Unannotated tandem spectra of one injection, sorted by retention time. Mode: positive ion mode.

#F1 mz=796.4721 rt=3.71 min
[
142.0618:617
168.0809:262
199.1254:242
355.1566:168
467.2679:188
495.2630:533
580.3206:306
683.3841:212
693.4047:198
796.4711:999
]

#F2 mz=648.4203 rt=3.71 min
[
210.1311:92
262.1275:288
294.1555:61
362.1855:295
363.1891:60
394.2130:235
489.2897:108
521.3173:101
616.3929:98
648.4196:999
]

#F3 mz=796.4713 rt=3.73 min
[
142.0621:541
168.0796:232
199.1254:263
467.2703:193
495.2650:387
496.2679:175
580.3220:279
683.3861:192
693.4070:200
796.4697:999
]

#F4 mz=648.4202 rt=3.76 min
[
210.1312:85
262.1276:265
294.1558:57
362.1858:264
363.1893:56
394.2133:218
489.2901:104
521.3176:95
616.3931:94
648.4201:999
]

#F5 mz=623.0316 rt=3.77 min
[
100.0827:21
210.1311:999
211.1345:90
393.9637:21
477.9857:33
540.0042:93
558.0153:29
623.0318:112
]

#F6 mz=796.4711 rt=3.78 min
[
142.0626:453
156.0799:179
168.0806:236
199.1252:733
467.2673:287
495.2660:484
496.2694:171
580.3213:207
693.4057:187
796.4728:999
]

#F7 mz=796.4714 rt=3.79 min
[
142.0615:319
156.0794:342
168.0794:195
171.1276:206
199.1262:999
467.2704:351
495.2629:685
496.2659:212
580.3204:219
796.4705:942
]

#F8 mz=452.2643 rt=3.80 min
[
120.0754:199
348.2820:108
384.2592:999
385.2617:264
386.2564:325
398.2750:318
399.2769:96
400.2710:116
416.2857:108
420.2360:111
]

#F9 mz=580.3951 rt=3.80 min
[
156.1168:105
196.1137:999
210.1305:930
211.1350:196
292.1212:282
422.2356:119
494.2596:110
553.2774:289
554.2855:108
577.4205:77
]

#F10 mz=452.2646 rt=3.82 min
[
120.0755:215
348.2787:145
384.2593:999
385.2618:261
386.2563:297
398.2751:361
399.2780:89
416.2864:87
420.2370:89
422.2364:70
]

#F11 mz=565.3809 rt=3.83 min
[
141.0278:282
168.0773:340
178.0635:97
196.0753:141
250.1263:489
268.1380:330
395.2451:218
465.3258:126
563.3535:184
565.3808:999
]

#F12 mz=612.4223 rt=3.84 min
[
84.9975:216
100.0826:478
156.1158:442
157.0639:312
185.0602:413
210.1317:486
224.1455:350
262.1281:268
312.1689:999
362.1846:491
]

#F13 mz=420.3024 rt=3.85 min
[
114.1011:73
180.0774:23
195.0818:28
248.1834:48
374.2587:999
375.2613:230
376.2619:32
420.3023:913
]

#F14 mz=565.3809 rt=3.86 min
[
141.0280:274
168.0775:253
196.0771:154
250.1264:464
268.1378:330
341.1709:120
395.2430:211
465.3264:140
563.3535:471
565.3812:999
]

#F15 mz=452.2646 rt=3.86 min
[
120.0744:198
348.2820:110
384.2588:999
385.2623:266
386.2561:305
398.2749:327
399.2793:114
416.2853:97
420.2377:95
422.2348:110
]

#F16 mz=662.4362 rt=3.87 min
[
210.1313:68
262.1273:226
308.1727:55
362.1857:192
408.2293:209
409.2338:46
489.2898:70
535.3329:89
616.3928:62
662.4360:999
]

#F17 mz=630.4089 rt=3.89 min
[
210.1311:121
211.1336:68
262.1277:338
263.1308:67
362.1848:43
376.2016:470
377.2047:123
503.3063:145
504.3109:53
630.4092:999
]

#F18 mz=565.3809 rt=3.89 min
[
141.0279:391
168.0788:388
196.0739:137
250.1265:559
268.1386:348
341.1710:235
395.2446:224
465.3311:147
563.3530:223
565.3806:999
]

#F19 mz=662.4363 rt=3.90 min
[
210.1312:77
262.1275:242
308.1722:60
362.1856:193
408.2294:223
409.2334:52
489.2895:77
535.3336:91
616.3929:60
662.4356:999
]

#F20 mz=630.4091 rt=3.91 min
[
210.1315:50
224.1482:47
262.1271:352
263.1311:52
362.1855:48
376.2017:508
377.2049:103
503.3067:189
504.3092:42
630.4085:999
]

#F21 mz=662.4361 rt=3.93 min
[
210.1313:75
262.1277:247
308.1720:62
362.1855:211
408.2294:228
409.2336:51
489.2903:78
535.3330:94
616.3933:64
662.4357:999
]

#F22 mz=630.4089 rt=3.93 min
[
210.1310:49
224.1471:45
262.1274:294
263.1301:49
352.1620:48
362.1871:49
376.2005:564
377.2054:126
503.3061:145
630.4087:999
]

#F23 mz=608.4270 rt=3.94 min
[
84.9969:42
100.0825:58
156.1160:48
157.0639:29
166.0644:32
185.0607:41
210.1313:164
224.1477:999
225.1514:148
312.1693:99
]

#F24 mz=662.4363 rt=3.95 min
[
210.1313:76
262.1275:243
308.1721:61
362.1857:209
408.2296:233
409.2332:54
489.2899:78
535.3337:92
616.3937:60
662.4362:999
]

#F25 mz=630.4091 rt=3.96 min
[
210.1307:51
224.1478:42
262.1275:352
263.1316:47
362.1864:49
376.2016:510
377.2068:92
503.3049:175
504.3094:55
630.4081:999
]

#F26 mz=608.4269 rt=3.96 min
[
84.9969:42
100.0828:59
156.1156:43
157.0635:23
166.0634:38
185.0612:38
210.1311:168
224.1475:999
225.1516:149
312.1683:109
]

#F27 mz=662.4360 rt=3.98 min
[
210.1309:74
262.1272:241
308.1719:59
362.1853:207
408.2292:222
409.2331:52
489.2900:74
535.3333:93
616.3929:60
662.4357:999
]

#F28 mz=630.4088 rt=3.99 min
[
100.0831:41
210.1303:61
224.1479:68
262.1273:345
263.1313:60
376.2019:552
377.2049:128
503.3054:162
504.3075:64
630.4083:999
]

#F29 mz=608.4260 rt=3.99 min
[
84.9966:35
100.0829:52
156.1155:39
166.0652:42
185.0608:37
210.1310:231
211.1349:31
224.1478:999
225.1511:130
312.1700:73
]

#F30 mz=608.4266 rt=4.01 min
[
84.9972:40
100.0829:58
156.1153:33
166.0649:49
185.0611:51
210.1311:316
211.1353:38
224.1479:999
225.1510:152
312.1702:94
]

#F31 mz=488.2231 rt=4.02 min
[
120.0747:278
382.2420:378
384.2409:160
418.2211:999
419.2255:219
420.2188:653
421.2229:163
432.2375:274
434.2377:141
456.1965:181
]

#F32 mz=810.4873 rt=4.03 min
[
128.0814:215
156.0792:752
182.0976:413
213.1424:288
467.2687:190
495.2640:556
496.2670:215
580.3196:377
683.3860:272
810.4858:999
]

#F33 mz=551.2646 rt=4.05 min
[
266.1218:51
299.1845:39
477.2607:44
521.2581:64
522.2509:41
523.2698:58
533.2465:121
534.2547:62
549.2454:257
551.2650:999
]

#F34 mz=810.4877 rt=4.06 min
[
128.0813:225
156.0793:711
182.0975:403
213.1420:273
467.2683:216
495.2642:571
496.2678:183
580.3188:378
683.3848:318
810.4869:999
]

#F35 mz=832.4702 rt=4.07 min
[
535.2563:29
548.2921:29
602.3049:18
620.3119:86
621.3139:23
729.4046:157
730.4079:48
731.4078:24
747.4178:23
832.4692:999
]

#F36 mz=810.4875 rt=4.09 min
[
128.0813:209
156.0794:674
182.0975:355
213.1422:249
467.2694:209
495.2643:512
580.3199:365
683.3853:309
707.4224:178
810.4874:999
]

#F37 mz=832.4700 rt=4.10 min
[
535.2582:39
548.2914:39
602.3024:29
620.3124:82
621.3170:37
729.4056:161
730.4089:70
731.4078:23
747.4172:35
832.4697:999
]

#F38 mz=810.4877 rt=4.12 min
[
128.0811:215
156.0793:703
182.0977:381
213.1423:279
467.2695:210
495.2646:559
496.2681:174
580.3198:365
683.3863:328
810.4879:999
]

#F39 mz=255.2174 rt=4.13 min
[
69.0357:630
83.0540:743
93.0392:944
95.0555:704
97.0352:560
97.0715:629
107.0570:999
121.0746:666
135.0924:609
149.1091:448
]

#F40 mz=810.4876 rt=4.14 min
[
128.0815:200
156.0792:683
182.0973:353
213.1422:269
467.2689:222
495.2644:486
496.2675:166
580.3198:357
683.3845:279
810.4869:999
]

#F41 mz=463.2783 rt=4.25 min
[
107.0201:332
145.0394:146
191.1194:114
225.0262:96
247.0828:107
263.1275:111
265.1627:107
299.0490:115
461.2831:999
463.2774:647
]

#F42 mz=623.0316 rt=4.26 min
[
393.9636:193
413.9707:116
415.9666:128
455.9827:162
475.9902:182
477.9858:304
540.0038:903
541.0060:109
558.0156:297
623.0311:999
]

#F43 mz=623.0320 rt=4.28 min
[
331.9444:123
393.9647:200
413.9707:140
415.9661:123
455.9818:174
475.9895:211
477.9853:363
540.0031:894
558.0147:313
623.0316:999
]

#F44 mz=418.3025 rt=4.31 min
[
88.0452:91
120.0750:240
350.2967:478
351.2987:114
364.3130:143
386.2745:999
387.2767:234
388.2726:320
400.2896:310
402.2877:106
]

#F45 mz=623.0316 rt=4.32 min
[
331.9433:102
393.9629:175
413.9690:111
415.9659:108
455.9823:170
475.9902:194
477.9853:335
540.0039:859
558.0147:258
623.0317:999
]

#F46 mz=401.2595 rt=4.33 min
[
100.0836:27
137.0680:20
177.1050:23
207.1166:32
257.1727:40
272.1585:25
288.1923:52
343.1837:28
399.2448:308
401.2589:999
]

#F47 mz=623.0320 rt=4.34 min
[
331.9435:115
393.9635:215
413.9712:126
415.9670:128
455.9826:186
475.9901:202
477.9853:322
540.0039:911
558.0159:308
623.0317:999
]

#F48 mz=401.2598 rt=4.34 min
[
100.0822:20
137.0674:23
207.1214:20
217.1003:18
257.1744:25
272.1637:21
288.1916:63
364.3104:26
399.2444:244
401.2596:999
]

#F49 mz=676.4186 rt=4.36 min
[
100.0824:48
182.1337:62
210.1317:117
262.1279:83
383.2834:102
384.2835:43
405.2654:39
422.2456:56
493.2848:89
676.4169:999
]

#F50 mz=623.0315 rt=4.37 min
[
331.9438:114
393.9631:210
413.9705:121
415.9668:128
455.9827:171
475.9890:207
477.9853:347
540.0038:931
558.0150:278
623.0318:999
]

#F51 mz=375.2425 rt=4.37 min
[
105.0411:27
119.0577:49
375.2417:999
]

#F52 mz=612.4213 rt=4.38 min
[
84.9968:325
100.0825:334
156.1157:322
157.0633:291
185.0609:449
284.1731:132
312.1694:999
313.1724:169
609.2702:130
610.2731:86
]

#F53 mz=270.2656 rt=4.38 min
[
69.0364:16
88.0478:15
95.0557:16
100.0477:16
102.0621:117
116.0795:58
130.0973:49
270.2655:999
]

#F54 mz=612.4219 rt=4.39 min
[
84.9971:325
100.0828:360
156.1158:279
157.0638:327
185.0608:447
284.1722:105
312.1696:999
313.1732:169
609.2713:127
610.2733:103
]

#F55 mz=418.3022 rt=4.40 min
[
120.0751:180
350.2963:308
364.3094:95
386.2740:999
387.2778:229
388.2725:343
400.2908:276
401.2956:80
402.2902:135
418.3003:119
]

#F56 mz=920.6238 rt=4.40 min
[
419.2820:759
420.2858:208
476.3050:261
532.3696:999
533.3730:327
548.3653:280
562.3457:183
650.3997:574
651.4024:225
652.4120:127
]

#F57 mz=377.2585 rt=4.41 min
[
107.0566:32
127.0514:41
166.1000:90
201.1459:36
215.1653:27
232.0604:36
337.1859:31
375.2431:395
377.2580:999
]

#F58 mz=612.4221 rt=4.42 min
[
84.9970:351
100.0829:334
156.1157:251
157.0635:312
185.0611:456
284.1728:112
312.1696:999
313.1729:173
609.2704:149
610.2739:111
]

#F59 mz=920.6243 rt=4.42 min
[
419.2818:760
420.2850:209
476.3054:261
532.3698:999
533.3727:324
548.3661:285
562.3444:181
650.3994:569
651.4016:215
652.4119:125
]

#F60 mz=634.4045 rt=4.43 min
[
156.1156:44
210.1312:202
225.0565:521
226.0602:46
232.1146:60
352.1639:431
353.1680:88
479.2695:294
480.2730:78
634.4037:999
]

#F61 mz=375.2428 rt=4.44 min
[
121.0383:101
138.1024:53
232.0583:62
375.2418:999
]

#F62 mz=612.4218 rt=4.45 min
[
84.9970:373
100.0828:340
156.1156:242
157.0634:333
185.0608:455
284.1729:121
312.1693:999
313.1725:188
609.2702:170
610.2733:130
]

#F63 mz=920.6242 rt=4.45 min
[
419.2821:771
420.2854:211
476.3055:261
532.3702:999
533.3726:325
548.3654:293
562.3461:203
650.3993:605
651.4026:217
652.4119:121
]

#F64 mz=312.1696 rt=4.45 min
[
83.0521:25
84.9968:999
86.0015:49
100.0826:250
157.0648:40
185.0635:25
252.2569:24
253.2388:102
254.2400:23
310.3004:26
]

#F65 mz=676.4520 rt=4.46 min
[
224.1481:55
262.1272:187
267.1067:44
362.1866:46
376.2010:93
422.2464:146
503.3054:48
549.3483:73
630.4107:58
676.4515:999
]

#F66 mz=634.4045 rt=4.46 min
[
156.1155:52
210.1313:213
225.0567:515
226.0608:45
232.1152:69
352.1644:494
353.1668:92
479.2690:268
480.2711:75
634.4044:999
]

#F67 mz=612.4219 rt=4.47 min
[
84.9970:397
100.0828:354
156.1156:258
157.0635:342
185.0609:466
284.1733:119
312.1692:999
313.1729:181
609.2704:85
610.2734:52
]

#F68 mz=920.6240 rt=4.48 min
[
419.2819:770
420.2855:194
476.3053:232
532.3698:999
533.3728:306
548.3656:270
562.3447:180
650.3989:589
651.4011:235
652.4119:125
]

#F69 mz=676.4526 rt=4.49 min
[
262.1275:185
267.1072:41
362.1857:55
376.2011:71
394.2129:50
422.2455:151
503.3064:40
549.3494:68
630.4094:41
676.4517:999
]

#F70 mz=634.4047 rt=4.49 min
[
156.1161:51
210.1313:241
225.0566:534
226.0597:71
232.1143:78
352.1641:543
353.1684:84
479.2686:296
480.2716:82
634.4042:999
]

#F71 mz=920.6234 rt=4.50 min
[
220.1504:132
419.2818:791
420.2859:208
476.3058:266
532.3694:999
533.3724:302
548.3652:309
562.3446:174
650.3994:570
651.4016:214
]

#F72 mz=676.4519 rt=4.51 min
[
210.1314:45
224.1485:42
262.1275:203
267.1068:44
362.1865:72
376.2017:71
394.2142:42
422.2455:165
549.3495:75
676.4514:999
]

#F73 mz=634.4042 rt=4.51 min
[
156.1155:54
210.1308:227
225.0571:551
226.0593:55
232.1148:79
352.1640:554
353.1681:110
479.2681:296
480.2715:81
634.4047:999
]

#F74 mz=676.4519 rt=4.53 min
[
224.1480:48
262.1277:201
267.1074:47
362.1847:70
376.2007:81
394.2143:44
422.2452:166
521.3195:40
549.3492:72
676.4512:999
]

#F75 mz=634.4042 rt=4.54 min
[
156.1156:50
210.1313:224
225.0566:538
226.0600:48
232.1146:95
352.1638:494
353.1667:93
479.2690:295
480.2730:90
634.4034:999
]

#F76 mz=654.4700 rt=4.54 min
[
100.0833:52
109.0718:48
156.1153:67
166.0641:49
210.1311:999
211.1342:144
224.1474:996
225.1502:144
354.2188:93
652.4114:50
]

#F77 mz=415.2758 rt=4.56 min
[
137.0686:12
207.1174:54
217.1024:17
257.1731:57
258.1771:9
273.1687:18
288.1934:113
289.1972:22
383.2449:9
415.2753:999
]

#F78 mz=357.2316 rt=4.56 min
[
91.0234:116
93.0389:123
95.0556:58
119.0590:81
127.0523:56
133.0756:66
135.0567:55
147.0941:61
159.0935:91
357.2310:999
]

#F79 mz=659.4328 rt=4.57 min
[
109.0735:999
147.0568:232
156.1157:469
159.0944:204
161.0736:227
210.1306:899
211.1335:362
213.1100:213
224.1461:417
225.1508:315
]

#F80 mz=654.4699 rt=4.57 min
[
100.0821:71
156.1158:88
166.0660:35
210.1306:999
211.1343:152
224.1478:797
225.1504:96
227.1091:32
354.2191:93
652.4175:51
]

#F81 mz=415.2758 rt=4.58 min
[
137.0677:9
177.1051:14
193.0995:10
207.1182:43
217.1030:15
257.1734:37
273.1689:21
288.1930:123
289.1976:26
415.2751:999
]

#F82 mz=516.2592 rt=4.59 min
[
362.2976:87
363.2989:30
398.2751:999
399.2790:218
400.2731:252
401.2776:40
434.2538:23
480.2811:205
481.2843:40
482.2802:46
]

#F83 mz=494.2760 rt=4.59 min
[
162.0910:136
362.2971:71
398.2755:999
399.2786:234
400.2728:263
426.2713:368
427.2755:82
428.2690:133
434.2531:164
436.2511:105
]

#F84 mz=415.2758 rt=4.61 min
[
137.0695:15
177.1035:14
193.1001:10
207.1178:40
217.1033:11
257.1727:40
273.1693:23
288.1938:113
289.1968:27
415.2754:999
]

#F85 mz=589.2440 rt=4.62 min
[
460.2219:93
461.2272:87
485.2314:59
505.2211:107
529.2211:119
530.2307:110
533.2539:947
534.2571:175
564.2357:62
589.2443:999
]

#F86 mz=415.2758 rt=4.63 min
[
177.1040:11
193.0996:9
207.1171:44
257.1731:39
258.1771:10
273.1706:18
288.1939:118
289.1988:28
302.2094:10
415.2753:999
]

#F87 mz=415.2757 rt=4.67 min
[
177.1029:13
193.1007:13
207.1172:32
221.1338:10
257.1737:41
273.1684:19
288.1935:110
289.1971:25
302.2099:18
415.2751:999
]

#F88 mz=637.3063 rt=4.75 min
[
210.1313:137
337.0140:336
393.0787:306
469.1133:90
525.1772:384
526.1815:119
581.2415:999
582.2460:295
634.4013:101
637.3057:209
]

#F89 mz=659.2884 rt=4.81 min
[
210.1314:154
298.2992:117
301.1980:57
304.1775:60
359.2469:325
360.2485:78
383.2481:472
384.2502:66
404.2366:77
659.2883:999
]

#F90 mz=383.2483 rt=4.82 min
[
109.0733:10
120.0740:10
150.0410:15
256.1639:81
257.1686:17
288.1620:9
352.3113:114
353.3153:27
366.3261:21
383.2474:999
]

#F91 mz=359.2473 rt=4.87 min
[
79.0215:36
93.0402:23
95.0555:24
103.0257:35
105.0415:999
106.0448:95
122.0703:150
148.0521:41
190.1035:20
359.2473:792
]

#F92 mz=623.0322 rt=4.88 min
[
331.9438:98
393.9637:195
413.9709:128
415.9666:98
455.9819:153
475.9895:205
477.9853:325
540.0034:839
558.0147:270
623.0316:999
]

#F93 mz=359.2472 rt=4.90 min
[
79.0222:27
103.0256:30
105.0412:999
106.0446:92
122.0700:115
148.0524:38
359.2466:819
]

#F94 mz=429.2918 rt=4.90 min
[
177.1039:13
193.1010:11
221.1341:51
257.1736:51
258.1783:12
273.1685:21
302.2095:119
303.2139:28
383.2510:11
429.2912:999
]

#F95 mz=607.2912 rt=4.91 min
[
312.1675:9
447.2112:10
460.2222:15
461.2276:20
462.2314:10
533.2527:170
534.2564:68
535.2675:121
536.2715:46
607.2911:999
]

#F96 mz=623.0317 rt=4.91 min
[
331.9443:112
393.9645:180
413.9704:123
415.9655:107
455.9818:166
475.9898:183
477.9853:333
540.0035:848
558.0152:277
623.0315:999
]

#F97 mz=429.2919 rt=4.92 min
[
137.0692:12
193.0998:12
221.1340:58
231.1183:14
257.1732:52
258.1775:11
273.1689:22
302.2097:118
303.2140:29
429.2914:999
]

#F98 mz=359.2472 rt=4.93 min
[
79.0217:24
103.0264:43
105.0413:999
106.0445:103
122.0705:120
148.0516:40
359.2468:310
]

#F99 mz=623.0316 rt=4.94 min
[
331.9441:99
393.9631:192
413.9704:128
415.9676:111
455.9828:150
475.9898:183
477.9853:299
540.0041:789
558.0151:256
623.0319:999
]

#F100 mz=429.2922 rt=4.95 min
[
177.1045:14
193.1001:14
221.1339:61
231.1190:13
257.1733:53
258.1775:13
273.1681:21
302.2097:131
303.2132:31
429.2916:999
]

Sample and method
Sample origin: Moorena bouillonii
Instrument: impact HD
Sample: material: cyanobacterial biomass; latitude and longitude as deposited: 5.90 N, 162.12 W; shrimp association: shrimp; setting: Palmyra Atoll; extract: dichloromethane-methanol (2:1)
Study: Moorena bouillonii extracts
Accession: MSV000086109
